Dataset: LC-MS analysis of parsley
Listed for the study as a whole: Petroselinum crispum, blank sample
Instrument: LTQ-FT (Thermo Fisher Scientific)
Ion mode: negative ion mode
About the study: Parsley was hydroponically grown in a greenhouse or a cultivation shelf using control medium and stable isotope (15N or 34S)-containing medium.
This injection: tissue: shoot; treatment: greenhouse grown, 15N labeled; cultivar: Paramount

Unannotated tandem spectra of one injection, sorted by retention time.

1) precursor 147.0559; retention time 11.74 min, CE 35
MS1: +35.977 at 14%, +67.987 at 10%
msms = [(111.0556, 6), (128.9801, 100)]

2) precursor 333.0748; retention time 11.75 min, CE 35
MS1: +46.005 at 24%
msms = [(129.0373, 11), (146.0525, 5), (147.0312, 100), (152.9250, 7), (241.0777, 8)]

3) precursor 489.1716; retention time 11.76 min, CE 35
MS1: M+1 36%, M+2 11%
msms = [(147.0518, 95), (302.8634, 3), (341.2248, 100)]

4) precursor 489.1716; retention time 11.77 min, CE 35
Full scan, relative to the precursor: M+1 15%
msms = [(147.0165, 100), (303.0180, 7), (341.2048, 94)]

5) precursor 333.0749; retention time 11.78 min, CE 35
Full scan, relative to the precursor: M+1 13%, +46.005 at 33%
msms = [(128.9661, 10), (146.9226, 100), (152.9430, 2)]

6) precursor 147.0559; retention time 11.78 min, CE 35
msms = [(111.0048, 6), (129.0341, 100)]

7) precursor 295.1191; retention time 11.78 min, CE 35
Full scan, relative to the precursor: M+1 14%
msms = [(108.8916, 100), (110.9817, 3), (115.0447, 9), (146.9891, 71), (174.8889, 4), (186.9315, 6), (193.0698, 5), (220.8739, 11), (223.1207, 4), (246.9100, 4), (251.0285, 13), (253.2352, 4), (265.1956, 11), (276.9044, 4)]

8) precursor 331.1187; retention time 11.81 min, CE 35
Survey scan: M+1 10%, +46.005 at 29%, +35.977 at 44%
msms = [(129.0647, 12), (145.0377, 4), (146.0349, 5), (147.1214, 100), (150.9299, 2)]

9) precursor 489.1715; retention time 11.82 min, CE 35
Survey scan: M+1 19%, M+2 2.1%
msms = [(147.0390, 85), (148.1282, 45), (303.7123, 16), (341.1912, 10), (342.2439, 100)]

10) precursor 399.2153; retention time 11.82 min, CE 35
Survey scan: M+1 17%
msms = [(145.9413, 3), (147.0908, 78), (251.0583, 9), (262.7800, 5), (325.0667, 100), (342.9839, 3), (384.0849, 2)]

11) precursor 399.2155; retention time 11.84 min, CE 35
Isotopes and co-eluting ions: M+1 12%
msms = [(129.0877, 3), (147.1259, 100), (325.0230, 23)]

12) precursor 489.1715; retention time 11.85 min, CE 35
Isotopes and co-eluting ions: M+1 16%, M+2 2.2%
msms = [(147.0677, 80), (148.0469, 34), (178.9473, 2), (341.2584, 52), (342.1979, 100)]

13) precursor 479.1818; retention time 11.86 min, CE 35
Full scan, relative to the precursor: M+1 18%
msms = [(220.8925, 100), (331.4664, 63), (332.2325, 63)]

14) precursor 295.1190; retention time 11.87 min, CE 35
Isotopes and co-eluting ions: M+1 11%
msms = [(130.1756, 87), (147.1174, 68), (148.1646, 100), (193.7997, 28), (253.2748, 68), (269.0176, 19), (278.3148, 30)]

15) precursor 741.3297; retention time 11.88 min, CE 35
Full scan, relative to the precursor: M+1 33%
msms = [(377.2115, 54), (657.0671, 100)]

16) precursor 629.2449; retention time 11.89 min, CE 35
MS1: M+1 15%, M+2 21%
msms = [(353.3170, 100), (584.2069, 23)]

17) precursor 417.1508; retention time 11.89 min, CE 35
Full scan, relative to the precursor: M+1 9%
msms = [(165.4174, 12), (268.9357, 100), (354.8926, 11)]

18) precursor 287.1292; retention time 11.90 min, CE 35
msms = [(129.1076, 3), (147.0623, 100), (227.2172, 2), (244.9774, 2), (268.8361, 3), (272.1154, 2)]

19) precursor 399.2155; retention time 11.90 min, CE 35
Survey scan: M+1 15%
msms = [(147.0692, 100), (147.8762, 9), (326.4078, 9)]

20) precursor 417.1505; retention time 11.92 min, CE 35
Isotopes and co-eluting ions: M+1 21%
msms = [(147.0450, 10), (149.0435, 8), (209.0404, 10), (269.1462, 100), (329.0458, 4)]

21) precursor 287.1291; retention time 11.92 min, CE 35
msms = [(146.9692, 100), (185.1470, 3), (243.1216, 3)]

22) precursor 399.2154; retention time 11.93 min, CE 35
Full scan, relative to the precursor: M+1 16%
msms = [(128.9664, 9), (147.1327, 100), (148.0043, 61), (325.9681, 35)]

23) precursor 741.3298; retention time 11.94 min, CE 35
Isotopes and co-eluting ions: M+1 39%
msms = [(516.8047, 100)]

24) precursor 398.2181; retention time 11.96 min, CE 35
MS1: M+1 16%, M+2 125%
msms = [(145.9896, 61), (146.9720, 100), (260.4528, 16), (332.4046, 6)]

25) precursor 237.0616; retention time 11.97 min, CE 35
msms = [(86.9158, 100), (129.0452, 45), (219.0616, 29), (220.8029, 3)]

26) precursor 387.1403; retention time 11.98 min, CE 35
msms = [(146.8716, 10), (174.8975, 6), (238.8399, 16), (251.0703, 27), (283.2301, 17), (341.3773, 47), (343.1262, 18), (369.2132, 100)]

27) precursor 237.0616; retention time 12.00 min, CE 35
msms = [(86.8962, 100), (114.9571, 3), (129.0052, 32), (193.0384, 3), (219.0363, 37)]

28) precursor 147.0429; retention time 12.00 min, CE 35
msms = [(103.0021, 4), (111.0674, 3), (128.9329, 100)]

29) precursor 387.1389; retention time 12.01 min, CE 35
msms = [(119.1570, 8), (141.1597, 9), (147.1676, 17), (148.9325, 8), (251.3051, 32), (273.0602, 53), (278.1690, 12), (341.2337, 13), (350.9662, 17), (356.0641, 9), (369.1255, 100)]

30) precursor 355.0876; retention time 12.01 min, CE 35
msms = [(193.0451, 23), (235.1776, 3), (243.2543, 4), (265.0495, 15), (294.9950, 3), (337.0733, 100)]
